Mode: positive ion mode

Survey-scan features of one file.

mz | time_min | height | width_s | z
101.966 | 15.35 | 1.7e1 | 6 | -
599.419 | 15.36 | 5.6e1 | 5 | -
245.888 | 15.36 | 4.5e1 | 5 | -
633.414 | 15.36 | 3.9e1 | 3 | -
593.598 | 15.36 | 2.8e1 | 5 | -
539.208 | 15.36 | 2.3e1 | 5 | 3
682.663 | 15.36 | 2.1e1 | 4 | -
115.967 | 15.37 | 6.5e1 | 11 | -
594.596 | 15.37 | 5.3e1 | 3 | -
604.583 | 15.37 | 4.7e1 | 6 | -
632.611 | 15.37 | 3.8e1 | 13 | -
586.549 | 15.37 | 2.7e1 | 3 | -
244.891 | 15.37 | 2.2e1 | 7 | -
649.656 | 15.37 | 2.1e1 | 10 | -
590.571 | 15.37 | 5.1e1 | 16 | -
245.884 | 15.37 | 5.0e1 | 12 | -
484.493 | 15.37 | 2.9e1 | 4 | -
117.963 | 15.37 | 2.4e1 | 6 | -
535.505 | 15.37 | 2.2e1 | 6 | -
167.986 | 15.37 | 1.7e1 | 4 | -
591.268 | 15.38 | 5.8e1 | 4 | -
485.295 | 15.38 | 3.9e1 | 4 | -
622.628 | 15.38 | 3.8e1 | 4 | -
630.614 | 15.38 | 2.9e1 | 4 | -
550.543 | 15.39 | 5.9e1 | 9 | -
605.594 | 15.39 | 2.4e1 | 3 | -
619.615 | 15.39 | 2.1e1 | 4 | -
927.238 | 15.39 | 1.9e1 | 6 | -
103.963 | 15.39 | 1.8e1 | 9 | -
656.632 | 15.40 | 2.4e1 | 8 | -
504.459 | 15.40 | 1.9e1 | 3 | -
662.666 | 15.41 | 3.8e1 | 13 | -
650.671 | 15.41 | 3.8e1 | 4 | -
637.660 | 15.41 | 2.5e1 | 5 | -
617.586 | 15.41 | 2.5e1 | 4 | -
680.724 | 15.41 | 2.4e1 | 3 | -
182.197 | 15.41 | 2.0e1 | 6 | -
659.647 | 15.41 | 1.7e1 | 3 | -
165.994 | 15.42 | 4.1e1 | 17 | -
575.531 | 15.42 | 2.9e1 | 5 | -
256.909 | 15.42 | 2.0e1 | 3 | -
336.327 | 15.42 | 2.0e1 | 3 | -
100.955 | 15.42 | 1.7e1 | 3 | -
522.510 | 15.42 | 5.6e1 | 13 | -
508.494 | 15.42 | 5.0e1 | 20 | -
223.991 | 15.42 | 4.8e1 | 22 | -
610.641 | 15.42 | 3.6e1 | 10 | -
583.609 | 15.42 | 2.3e1 | 4 | -
186.984 | 15.43 | 5.3e1 | 14 | -
733.470 | 15.43 | 4.8e1 | 5 | -
579.575 | 15.43 | 2.9e1 | 4 | -
532.504 | 15.43 | 2.3e1 | 3 | -
527.544 | 15.43 | 1.8e1 | 5 | -
615.564 | 15.43 | 1.7e1 | 6 | -
562.543 | 15.44 | 5.7e1 | 19 | -
618.598 | 15.44 | 4.4e1 | 13 | -
142.990 | 15.44 | 3.3e1 | 6 | -
607.602 | 15.44 | 3.3e1 | 6 | -
492.470 | 15.44 | 2.1e1 | 4 | -
470.485 | 15.44 | 1.9e1 | 3 | -
771.508 | 15.44 | 1.7e1 | 3 | -
510.506 | 15.45 | 4.7e1 | 15 | -
660.652 | 15.45 | 4.0e1 | 9 | -
676.680 | 15.45 | 3.2e1 | 6 | -
638.671 | 15.45 | 3.1e1 | 5 | -
543.211 | 15.45 | 2.4e1 | 6 | -
140.998 | 15.46 | 7.9e1 | 7 | -
536.526 | 15.46 | 6.1e1 | 7 | -
775.475 | 15.46 | 4.5e1 | 4 | -
526.547 | 15.46 | 4.3e1 | 3 | -
138.979 | 15.46 | 3.6e1 | 6 | -
593.593 | 15.46 | 3.6e1 | 9 | -
595.600 | 15.46 | 3.2e1 | 6 | -
770.533 | 15.46 | 2.6e1 | 5 | -
666.687 | 15.46 | 2.5e1 | 6 | -
117.961 | 15.46 | 2.3e1 | 8 | -
156.992 | 15.46 | 2.2e1 | 5 | -
167.992 | 15.46 | 1.8e1 | 7 | -
536.520 | 15.47 | 5.4e1 | 5 | -
518.477 | 15.47 | 2.8e1 | 6 | -
770.518 | 15.47 | 2.7e1 | 5 | -
649.655 | 15.47 | 2.4e1 | 5 | -
533.485 | 15.47 | 2.1e1 | 6 | -
646.630 | 15.48 | 4.3e1 | 7 | -
565.565 | 15.48 | 4.2e1 | 4 | -
618.425 | 15.48 | 2.5e1 | 8 | -
547.506 | 15.48 | 2.3e1 | 4 | -
601.432 | 15.48 | 2.2e1 | 4 | -
574.541 | 15.48 | 4.4e1 | 6 | -
626.582 | 15.48 | 2.2e1 | 4 | -
337.276 | 15.48 | 1.7e1 | 4 | -
576.553 | 15.49 | 6.5e1 | 16 | -
590.577 | 15.49 | 5.7e1 | 9 | -
592.592 | 15.49 | 5.0e1 | 6 | -
596.620 | 15.49 | 4.0e1 | 5 | -
599.422 | 15.49 | 3.6e1 | 5 | -
614.573 | 15.49 | 3.2e1 | 4 | -
635.641 | 15.49 | 2.9e1 | 6 | -
629.575 | 15.49 | 2.0e1 | 7 | -
729.437 | 15.50 | 4.8e1 | 5 | -
146.983 | 15.50 | 4.1e1 | 3 | -
506.478 | 15.50 | 2.9e1 | 10 | -
535.512 | 15.50 | 2.5e1 | 8 | -
661.650 | 15.50 | 2.4e1 | 6 | -
423.320 | 15.51 | 8.1e1 | 4 | -
334.316 | 15.51 | 8.1e1 | 7 | -
520.503 | 15.51 | 3.4e1 | 14 | -
505.273 | 15.51 | 3.3e1 | 6 | -
512.530 | 15.51 | 3.3e1 | 6 | -
637.652 | 15.51 | 3.2e1 | 5 | -
114.017 | 15.51 | 2.5e1 | 8 | -
447.267 | 15.51 | 2.4e1 | 4 | -
317.291 | 15.51 | 2.1e1 | 5 | -
538.546 | 15.52 | 6.7e1 | 5 | -
620.620 | 15.52 | 5.4e1 | 4 | -
498.507 | 15.52 | 3.4e1 | 3 | -
537.521 | 15.52 | 3.0e1 | 3 | -
523.514 | 15.52 | 2.8e1 | 5 | -
561.532 | 15.53 | 2.9e1 | 2 | -
659.616 | 15.53 | 2.7e1 | 5 | -
525.520 | 15.53 | 2.6e1 | 7 | -
647.627 | 15.53 | 2.5e1 | 10 | -
317.301 | 15.53 | 2.0e1 | 5 | -
110.020 | 15.53 | 1.8e1 | 18 | -
610.625 | 15.53 | 4.9e1 | 14 | -
534.514 | 15.53 | 4.7e1 | 14 | -
672.651 | 15.53 | 3.7e1 | 9 | -
572.534 | 15.53 | 3.1e1 | 5 | -
539.539 | 15.53 | 3.0e1 | 11 | -
604.585 | 15.54 | 5.6e1 | 7 | -
568.583 | 15.54 | 5.4e1 | 8 | -
636.653 | 15.54 | 5.1e1 | 6 | -
546.510 | 15.54 | 3.9e1 | 2 | -
644.611 | 15.54 | 3.8e1 | 16 | -
551.538 | 15.54 | 3.4e1 | 3 | -
609.623 | 15.54 | 3.3e1 | 6 | -
728.496 | 15.54 | 1.9e1 | 4 | -
696.660 | 15.54 | 1.7e1 | 4 | -
540.558 | 15.55 | 6.6e1 | 32 | -
223.990 | 15.55 | 4.0e1 | 10 | -
583.602 | 15.55 | 2.4e1 | 4 | -
335.311 | 15.55 | 1.9e1 | 3 | -
497.494 | 15.55 | 1.8e1 | 4 | -
564.563 | 15.56 | 6.9e1 | 6 | -
618.605 | 15.56 | 6.1e1 | 13 | -
602.569 | 15.56 | 4.4e1 | 7 | -
686.663 | 15.56 | 3.2e1 | 3 | -
453.788 | 15.56 | 2.2e1 | 6 | -
673.661 | 15.56 | 2.0e1 | 4 | -
521.499 | 15.57 | 1.8e1 | 3 | -
593.288 | 15.58 | 8.1e1 | 5 | 1
580.585 | 15.58 | 7.3e1 | 6 | -
636.644 | 15.58 | 5.8e1 | 3 | -
592.592 | 15.58 | 5.8e1 | 3 | 1
622.628 | 15.58 | 5.6e1 | 11 | -
616.593 | 15.58 | 4.9e1 | 8 | -
284.920 | 15.58 | 3.6e1 | 10 | -
649.655 | 15.58 | 3.5e1 | 4 | -
628.598 | 15.58 | 2.8e1 | 8 | -
634.631 | 15.59 | 4.8e1 | 6 | -
494.470 | 15.59 | 3.9e1 | 18 | -
605.592 | 15.59 | 3.5e1 | 12 | -
138.979 | 15.59 | 2.8e1 | 9 | -
482.476 | 15.59 | 2.6e1 | 3 | -
480.461 | 15.59 | 2.5e1 | 12 | -
256.918 | 15.59 | 2.3e1 | 7 | -
518.469 | 15.59 | 2.1e1 | 13 | -
524.522 | 15.59 | 6.4e1 | 26 | -
650.661 | 15.59 | 4.9e1 | 7 | -
588.566 | 15.59 | 4.6e1 | 3 | -
549.527 | 15.59 | 3.2e1 | 5 | -
678.688 | 15.59 | 3.2e1 | 5 | -
504.456 | 15.59 | 1.8e1 | 8 | -
554.572 | 15.60 | 5.6e1 | 24 | -
652.680 | 15.60 | 4.1e1 | 7 | -
383.264 | 15.60 | 3.8e1 | 5 | -
649.413 | 15.60 | 3.7e1 | 5 | -
586.553 | 15.60 | 2.5e1 | 4 | -
566.572 | 15.61 | 7.4e1 | 4 | -
615.416 | 15.61 | 7.1e1 | 7 | -
633.426 | 15.61 | 6.5e1 | 4 | 1
522.510 | 15.61 | 4.9e1 | 35 | -
616.425 | 15.61 | 4.8e1 | 6 | -
621.626 | 15.61 | 3.7e1 | 4 | -
115.970 | 15.61 | 3.6e1 | 8 | -
649.424 | 15.61 | 3.4e1 | 5 | -
381.248 | 15.61 | 3.4e1 | 4 | -
690.680 | 15.61 | 3.3e1 | 5 | -
317.219 | 15.62 | 5.0e1 | 5 | -
582.600 | 15.62 | 4.8e1 | 11 | -
630.603 | 15.62 | 4.4e1 | 7 | -
408.353 | 15.62 | 2.1e1 | 4 | -
608.615 | 15.63 | 6.0e1 | 8 | -
674.672 | 15.63 | 3.9e1 | 10 | -
181.124 | 15.63 | 3.7e1 | 4 | -
407.333 | 15.63 | 3.5e1 | 5 | -
688.671 | 15.63 | 3.0e1 | 16 | -
451.298 | 15.63 | 2.8e1 | 3 | -
594.608 | 15.64 | 7.4e1 | 4 | -
606.603 | 15.64 | 6.1e1 | 25 | -
